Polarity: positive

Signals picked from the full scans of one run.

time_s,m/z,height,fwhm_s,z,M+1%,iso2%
1037,753.519,3.1e1,3,-,-,-
1037,653.653,2.9e1,4,-,-,-
1037,575.414,2.5e1,4,-,-,-
1037,102.131,2.1e1,4,-,-,-
1037,689.488,1.6e1,5,-,-,-
1038,590.558,6.2e1,13,-,-,-
1038,577.532,3.5e1,3,-,-,-
1038,341.276,1.7e1,8,-,-,-
1038,638.641,6.3e1,13,-,-,-
1038,743.489,5.1e1,6,-,-,-
1038,845.643,3.4e1,6,-,-,-
1038,647.609,3.0e1,5,-,-,-
1039,596.606,5.6e1,4,-,-,-
1039,714.678,3.3e1,5,-,-,-
1039,520.471,2.8e1,6,-,-,-
1039,767.563,2.5e1,3,-,-,-
1039,408.354,2.2e1,3,-,-,-
1039,158.963,2.0e1,4,-,-,-
1039,593.576,5.5e1,14,-,-,-
1039,579.545,5.1e1,3,-,-,-
1039,1348.862,4.6e1,4,-,-,-
1039,554.562,4.6e1,5,-,-,-
1039,1347.881,4.3e1,4,1,90,-
1039,581.580,3.8e1,5,-,-,-
1039,553.537,3.4e1,4,-,-,-
1039,670.617,3.2e1,5,-,-,-
1039,749.521,3.0e1,5,-,-,-
1039,492.436,2.5e1,4,-,-,-
1039,533.481,2.5e1,7,-,-,-
1039,1356.942,2.1e1,4,1,95,-
1039,1075.693,1.2e1,4,-,-,-
1040,540.532,5.0e1,3,-,-,-
1040,443.330,4.7e1,19,-,-,-
1040,633.596,4.6e1,4,-,-,-
1040,678.676,4.3e1,4,-,-,-
1040,419.307,3.5e1,6,-,-,-
1040,539.519,3.5e1,5,-,-,-
1040,645.606,2.2e1,5,-,-,-
1040,304.972,1.7e1,5,-,-,-
1040,605.571,5.3e1,15,-,-,-
